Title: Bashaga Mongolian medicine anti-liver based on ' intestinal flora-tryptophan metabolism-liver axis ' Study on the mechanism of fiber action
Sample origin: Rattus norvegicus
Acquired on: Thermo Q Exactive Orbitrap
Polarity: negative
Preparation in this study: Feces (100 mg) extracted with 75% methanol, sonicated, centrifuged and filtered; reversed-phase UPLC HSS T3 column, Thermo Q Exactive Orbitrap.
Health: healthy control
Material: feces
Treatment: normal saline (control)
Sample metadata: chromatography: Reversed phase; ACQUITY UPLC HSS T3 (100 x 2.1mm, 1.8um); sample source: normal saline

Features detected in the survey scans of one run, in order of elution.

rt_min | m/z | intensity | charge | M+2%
2.11 | 303.120 | 4.3e4 | - | -
2.11 | 423.023 | 4.3e4 | - | -
2.11 | 387.985 | 4.1e4 | - | -
2.11 | 388.110 | 4.0e4 | - | -
2.11 | 263.034 | 4.0e4 | - | -
2.11 | 261.942 | 3.7e4 | - | -
2.11 | 280.013 | 3.6e4 | - | -
2.11 | 701.191 | 3.6e4 | - | -
2.11 | 591.087 | 3.6e4 | - | -
2.11 | 282.029 | 3.6e4 | - | -
2.11 | 170.045 | 3.5e4 | - | -
2.11 | 278.088 | 3.1e4 | - | -
2.11 | 285.942 | 3.0e4 | - | -
2.11 | 166.995 | 2.9e4 | - | -
2.11 | 223.082 | 2.8e4 | - | -
2.11 | 140.034 | 2.6e4 | - | -
2.11 | 215.067 | 2.4e4 | - | -
2.11 | 116.034 | 2.2e4 | - | -
2.15 | 171.946 | 4.0e5 | - | -
2.15 | 149.045 | 3.3e5 | - | -
2.15 | 231.931 | 2.4e5 | - | -
2.15 | 305.136 | 2.3e5 | - | -
2.15 | 262.130 | 1.5e5 | - | -
2.15 | 188.949 | 1.5e5 | - | -
2.15 | 231.967 | 1.4e5 | - | -
2.15 | 309.040 | 1.2e5 | - | -
2.15 | 385.038 | 1.1e5 | - | -
2.15 | 229.952 | 1.1e5 | - | -
2.15 | 163.060 | 1.0e5 | - | -
2.15 | 218.982 | 1.0e5 | - | -
2.15 | 563.183 | 9.5e4 | - | -
2.15 | 418.120 | 9.3e4 | - | -
2.15 | 233.947 | 9.1e4 | - | -
2.15 | 320.045 | 8.6e4 | - | -
2.15 | 172.097 | 7.5e4 | - | -
2.15 | 144.958 | 6.7e4 | - | -
2.15 | 721.204 | 6.3e4 | - | -
2.15 | 211.028 | 6.0e4 | - | -
2.15 | 259.872 | 5.8e4 | - | -
2.15 | 232.975 | 5.5e4 | - | -
2.15 | 292.104 | 5.4e4 | - | -
2.15 | 339.095 | 5.2e4 | - | -
2.15 | 157.011 | 4.2e4 | - | -
2.15 | 294.084 | 3.9e4 | - | -
2.15 | 698.199 | 3.6e4 | - | -
2.15 | 172.954 | 3.4e4 | - | -
2.15 | 145.050 | 3.4e4 | - | -
2.15 | 239.023 | 3.2e4 | - | -
2.15 | 164.894 | 2.5e4 | - | -
2.15 | 248.078 | 2.2e4 | - | -
2.18 | 280.104 | 1.9e5 | - | -
2.18 | 205.028 | 1.1e5 | - | -
2.18 | 213.889 | 7.7e4 | - | -
2.18 | 190.071 | 7.2e4 | - | -
2.18 | 215.886 | 4.5e4 | - | -
2.18 | 319.115 | 3.1e4 | - | -
2.22 | 275.125 | 3.8e5 | 1 | -
2.22 | 273.966 | 1.4e5 | - | -
2.22 | 148.043 | 1.3e5 | - | -
2.22 | 334.035 | 9.9e4 | - | -
2.22 | 293.974 | 8.0e4 | - | -
2.22 | 206.012 | 6.5e4 | - | -
2.22 | 296.089 | 5.0e4 | - | -
2.22 | 256.003 | 3.6e4 | - | -
2.22 | 205.902 | 2.4e4 | - | -
2.22 | 207.832 | 2.0e4 | - | -
2.25 | 221.950 | 3.1e5 | - | -
2.25 | 137.035 | 2.1e5 | - | -
2.25 | 240.924 | 1.3e5 | - | -
2.25 | 284.864 | 1.3e5 | - | -
2.25 | 284.958 | 1.0e5 | - | -
2.25 | 207.051 | 1.0e5 | - | -
2.25 | 267.955 | 8.5e4 | - | -
2.25 | 312.953 | 6.8e4 | - | -
2.25 | 295.939 | 6.7e4 | - | -
2.25 | 272.089 | 5.3e4 | - | -
2.25 | 309.885 | 5.2e4 | - | -
2.25 | 284.945 | 4.7e4 | - | -
2.25 | 286.861 | 4.5e4 | - | -
2.25 | 105.935 | 3.4e4 | - | -
2.25 | 119.906 | 3.2e4 | - | -
2.25 | 274.120 | 3.1e4 | - | -
2.29 | 282.866 | 1.2e5 | - | -
2.29 | 303.936 | 7.1e4 | - | -
2.29 | 292.896 | 5.2e4 | - | -
2.29 | 231.895 | 4.4e4 | - | -
2.29 | 162.913 | 3.6e4 | - | -
2.29 | 174.863 | 3.4e4 | - | -
2.29 | 196.926 | 3.3e4 | - | -
2.29 | 116.924 | 2.7e4 | - | -
2.29 | 336.904 | 2.6e4 | - | -
2.29 | 221.842 | 2.5e4 | - | -
2.29 | 511.178 | 2.4e4 | - | -
2.29 | 247.899 | 2.2e4 | - | -
2.29 | 131.070 | 2.2e4 | - | -
2.33 | 199.804 | 4.0e5 | - | -
2.33 | 226.824 | 1.9e5 | - | -
2.33 | 307.856 | 1.9e5 | - | -
2.33 | 176.836 | 1.9e5 | - | -
2.33 | 178.833 | 1.6e5 | - | -
